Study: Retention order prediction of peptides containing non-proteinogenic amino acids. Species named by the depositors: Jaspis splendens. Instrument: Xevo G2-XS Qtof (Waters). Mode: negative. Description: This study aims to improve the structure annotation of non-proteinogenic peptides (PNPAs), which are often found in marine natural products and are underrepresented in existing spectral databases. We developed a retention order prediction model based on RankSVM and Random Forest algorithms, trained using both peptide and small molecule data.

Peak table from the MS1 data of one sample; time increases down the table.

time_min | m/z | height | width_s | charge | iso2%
11.15 | 299.028 | 4.4e2 | 1 | - | -
11.15 | 178.999 | 7.2e2 | 2 | - | -
11.15 | 239.073 | 4.3e2 | 1 | - | -
11.16 | 713.194 | 4.0e2 | 2 | - | -
11.16 | 228.857 | 3.2e2 | 1 | - | -
11.16 | 112.985 | 5.1e2 | 5 | - | -
11.16 | 199.851 | 3.3e2 | 1 | - | -
11.17 | 201.858 | 6.6e2 | 3 | - | -
11.17 | 198.864 | 4.2e2 | 0 | - | -
11.17 | 145.922 | 2.8e2 | 1 | - | -
11.17 | 713.183 | 4.8e2 | 6 | - | -
11.17 | 361.053 | 3.8e2 | 1 | - | -
11.17 | 638.149 | 3.0e2 | 1 | - | -
11.17 | 98.941 | 2.7e2 | 1 | - | -
11.17 | 299.018 | 3.7e2 | 2 | - | -
11.18 | 178.998 | 5.2e2 | 0 | - | -
11.18 | 638.160 | 2.7e2 | 1 | - | -
11.18 | 184.860 | 3.5e2 | 1 | - | -
11.18 | 116.937 | 4.9e2 | 1 | - | -
11.18 | 177.018 | 2.9e2 | 1 | - | -
11.18 | 297.241 | 2.9e2 | 1 | - | -
11.19 | 101.938 | 6.6e2 | 1 | - | -
11.19 | 112.990 | 4.0e2 | 1 | - | -
11.19 | 299.022 | 4.8e2 | 1 | - | -
11.19 | 383.706 | 3.9e2 | 1 | - | -
11.19 | 199.849 | 3.7e2 | 1 | - | -
11.19 | 361.054 | 3.5e2 | 1 | - | -
11.20 | 201.862 | 5.9e2 | 2 | - | -
11.20 | 299.033 | 3.9e2 | 1 | - | -
11.20 | 199.855 | 4.4e2 | 1 | - | -
11.20 | 182.988 | 4.3e2 | 1 | - | -
11.20 | 179.001 | 7.1e2 | 1 | - | -
11.20 | 713.200 | 5.6e2 | 1 | - | -
11.20 | 297.246 | 3.8e2 | 2 | - | -
11.20 | 239.070 | 3.3e2 | 4 | - | -
11.20 | 116.939 | 2.9e2 | 1 | - | -
11.20 | 255.064 | 2.6e2 | 1 | - | -
11.20 | 178.997 | 5.1e2 | 1 | - | -
11.20 | 329.043 | 3.1e2 | 1 | - | -
11.20 | 202.861 | 2.9e2 | 0 | - | -
11.21 | 713.171 | 3.4e2 | 1 | - | -
11.21 | 198.866 | 2.8e2 | 2 | - | -
11.21 | 184.868 | 4.6e2 | 2 | - | -
11.21 | 253.053 | 7.3e2 | 3 | - | -
11.21 | 713.186 | 5.7e2 | 1 | - | -
11.21 | 182.995 | 5.2e2 | 1 | - | -
11.21 | 115.928 | 4.9e2 | 1 | - | -
11.21 | 299.024 | 4.8e2 | 2 | - | -
11.21 | 102.932 | 3.0e2 | 3 | - | -
11.21 | 228.852 | 2.6e2 | 3 | 1 | -
11.22 | 347.035 | 4.8e2 | 1 | - | -
11.22 | 637.164 | 4.2e2 | 1 | - | -
11.22 | 253.050 | 5.9e2 | 1 | - | -
11.22 | 198.862 | 3.4e2 | 1 | - | -
11.22 | 201.859 | 6.5e2 | 1 | - | -
11.23 | 301.039 | 2.9e2 | 2 | - | -
11.23 | 347.041 | 5.8e2 | 3 | - | -
11.24 | 637.150 | 6.0e2 | 3 | - | -
11.24 | 144.933 | 3.1e2 | 1 | - | -
11.24 | 198.866 | 3.3e2 | 2 | - | -
11.25 | 329.033 | 5.8e2 | 1 | - | -
11.25 | 101.931 | 5.3e2 | 1 | - | -
11.25 | 299.018 | 4.3e2 | 1 | - | -
11.25 | 202.855 | 4.1e2 | 1 | - | -
11.25 | 637.165 | 4.0e2 | 2 | - | -
11.25 | 98.939 | 3.2e2 | 2 | - | -
11.25 | 253.051 | 7.0e2 | 2 | - | -
11.25 | 178.998 | 6.9e2 | 1 | - | -
11.25 | 347.038 | 5.7e2 | 2 | - | -
11.25 | 184.863 | 5.0e2 | 4 | - | -
11.26 | 239.074 | 2.6e2 | 1 | - | -
11.26 | 112.985 | 4.6e2 | 3 | - | -
11.26 | 102.936 | 4.1e2 | 1 | - | -
11.26 | 228.851 | 3.2e2 | 1 | 1 | -
11.27 | 253.055 | 7.0e2 | 2 | - | -
11.27 | 361.065 | 3.7e2 | 2 | - | -
11.27 | 713.195 | 3.6e2 | 2 | - | -
11.27 | 184.866 | 4.5e2 | 2 | - | -
11.27 | 299.273 | 2.7e2 | 1 | - | -
11.27 | 638.149 | 2.9e2 | 1 | - | -
11.28 | 299.020 | 4.5e2 | 1 | 1 | -
11.28 | 198.869 | 2.6e2 | 1 | - | -
11.28 | 144.920 | 6.4e2 | 1 | - | -
11.28 | 115.926 | 5.7e2 | 1 | - | -
11.28 | 329.038 | 5.4e2 | 1 | - | -
11.29 | 184.863 | 5.1e2 | 1 | - | -
11.29 | 253.051 | 6.0e2 | 3 | - | -
11.29 | 178.997 | 5.2e2 | 1 | - | -
11.29 | 199.849 | 3.4e2 | 1 | - | -
11.29 | 198.862 | 3.4e2 | 1 | - | -
11.30 | 99.924 | 6.3e2 | 2 | - | -
11.30 | 234.822 | 2.9e2 | 1 | - | -
11.30 | 184.869 | 6.4e2 | 1 | - | -
11.30 | 182.989 | 4.9e2 | 1 | - | -
11.30 | 347.041 | 3.2e2 | 1 | - | -
11.30 | 112.991 | 3.0e2 | 1 | - | -
11.30 | 329.030 | 4.5e2 | 3 | - | -
11.30 | 228.857 | 3.1e2 | 1 | - | -
11.30 | 299.028 | 2.7e2 | 3 | - | -
11.31 | 102.933 | 4.7e2 | 1 | - | -
11.31 | 253.058 | 4.6e2 | 1 | - | -
11.31 | 199.853 | 4.4e2 | 4 | - | -
11.31 | 179.001 | 6.1e2 | 2 | - | -
11.31 | 383.700 | 2.8e2 | 1 | - | -
11.31 | 101.937 | 6.3e2 | 1 | - | -
11.31 | 184.864 | 6.0e2 | 1 | - | -
11.31 | 299.023 | 4.5e2 | 2 | - | -
11.32 | 178.995 | 3.6e2 | 1 | - | -
11.32 | 184.867 | 5.8e2 | 1 | - | -
11.32 | 299.028 | 4.0e2 | 1 | - | -
11.32 | 102.938 | 3.1e2 | 0 | - | -
11.33 | 228.853 | 3.5e2 | 2 | - | -
11.33 | 713.196 | 3.6e2 | 1 | 1 | 37
11.33 | 253.047 | 3.6e2 | 1 | - | -
11.33 | 347.037 | 2.9e2 | 1 | - | -
11.33 | 216.857 | 2.8e2 | 1 | - | -
11.33 | 101.930 | 4.4e2 | 1 | - | -
11.34 | 637.179 | 3.0e2 | 1 | - | -
11.34 | 201.865 | 6.1e2 | 2 | - | -
11.34 | 199.858 | 2.9e2 | 1 | - | -
11.34 | 198.865 | 3.6e2 | 1 | - | -
11.34 | 179.000 | 4.9e2 | 1 | - | -
11.34 | 253.068 | 2.7e2 | 1 | - | -
11.34 | 182.992 | 3.3e2 | 2 | - | -
11.34 | 99.935 | 3.0e2 | 1 | - | -
11.34 | 184.858 | 3.1e2 | 1 | - | -
11.35 | 102.933 | 4.1e2 | 1 | - | -
11.35 | 202.862 | 3.0e2 | 1 | - | -
11.35 | 179.004 | 4.2e2 | 2 | - | -
11.36 | 184.863 | 5.9e2 | 2 | - | -
11.36 | 713.183 | 4.2e2 | 1 | - | -
11.36 | 255.068 | 3.1e2 | 2 | - | -
11.36 | 713.194 | 3.4e2 | 2 | - | -
11.36 | 112.988 | 4.5e2 | 2 | - | -
11.36 | 202.870 | 3.0e2 | 1 | - | -
11.37 | 99.932 | 3.7e2 | 1 | - | -
11.37 | 299.021 | 3.7e2 | 1 | - | -
11.37 | 239.073 | 2.8e2 | 1 | - | -
11.37 | 101.936 | 7.3e2 | 1 | - | -
11.38 | 112.993 | 3.1e2 | 1 | - | -
11.38 | 383.712 | 3.5e2 | 2 | - | -
11.38 | 377.294 | 2.9e2 | 1 | - | -
11.38 | 199.864 | 3.0e2 | 2 | - | -
11.38 | 198.862 | 4.1e2 | 7 | - | -
11.38 | 638.163 | 2.7e2 | 1 | - | -
11.38 | 98.940 | 4.7e2 | 1 | - | -
11.38 | 202.860 | 3.1e2 | 1 | - | -
11.38 | 184.871 | 2.6e2 | 1 | - | -
11.39 | 253.061 | 4.3e2 | 1 | - | -
11.39 | 151.004 | 2.7e2 | 1 | - | -
11.39 | 329.029 | 4.3e2 | 1 | - | -
11.39 | 102.935 | 4.2e2 | 2 | - | -
11.39 | 347.057 | 3.0e2 | 1 | - | -
11.39 | 145.929 | 2.9e2 | 1 | - | -
11.40 | 301.035 | 3.9e2 | 1 | - | -
11.40 | 202.856 | 3.4e2 | 1 | - | -
11.40 | 112.986 | 4.6e2 | 4 | - | -
11.40 | 299.023 | 4.3e2 | 1 | - | -
11.40 | 713.186 | 4.0e2 | 1 | - | -
11.40 | 255.065 | 3.0e2 | 1 | - | -
11.40 | 178.998 | 7.0e2 | 5 | - | -
11.40 | 637.145 | 3.6e2 | 1 | 1 | -
11.40 | 182.989 | 3.5e2 | 4 | - | -
11.40 | 228.855 | 5.5e2 | 1 | - | -
11.41 | 98.938 | 3.7e2 | 4 | - | -
11.41 | 713.186 | 5.2e2 | 3 | - | -
11.41 | 239.074 | 3.7e2 | 3 | - | -
11.42 | 198.870 | 5.2e2 | 1 | - | -
11.42 | 299.019 | 4.5e2 | 1 | - | -
11.42 | 102.939 | 2.8e2 | 1 | - | -
11.42 | 347.045 | 4.5e2 | 1 | 1 | -
11.42 | 184.871 | 4.4e2 | 3 | - | -
11.42 | 925.219 | 3.5e2 | 2 | 1 | -
11.42 | 714.191 | 2.9e2 | 2 | - | -
11.42 | 329.025 | 2.7e2 | 3 | - | -
11.42 | 637.157 | 6.1e2 | 3 | - | -
11.42 | 228.854 | 5.2e2 | 2 | - | -
11.42 | 253.056 | 4.9e2 | 2 | - | -
11.42 | 199.855 | 4.6e2 | 2 | - | -
11.42 | 343.011 | 2.7e2 | 4 | - | -
11.42 | 116.933 | 6.2e2 | 2 | - | -
11.42 | 199.851 | 6.2e2 | 6 | - | -
11.42 | 102.931 | 3.5e2 | 3 | - | -
11.42 | 117.925 | 4.2e2 | 2 | - | -
11.42 | 112.983 | 3.3e2 | 2 | - | -
11.46 | 115.927 | 6.1e2 | 1 | - | -
11.46 | 347.041 | 4.3e2 | 1 | - | -
11.46 | 102.932 | 3.2e2 | 1 | - | -
11.46 | 713.176 | 2.8e2 | 1 | - | -
11.46 | 184.861 | 5.6e2 | 3 | - | -
11.46 | 383.708 | 4.4e2 | 1 | - | -
11.46 | 182.986 | 3.8e2 | 1 | - | -
11.46 | 347.050 | 3.6e2 | 1 | - | -
11.46 | 98.943 | 3.1e2 | 3 | - | -
11.47 | 112.986 | 3.3e2 | 1 | - | -
11.47 | 182.991 | 2.7e2 | 1 | - | -
11.47 | 637.152 | 3.7e2 | 1 | - | -
11.48 | 115.932 | 3.0e2 | 1 | - | -
11.48 | 301.043 | 2.8e2 | 1 | - | -
11.48 | 383.701 | 2.6e2 | 1 | - | -
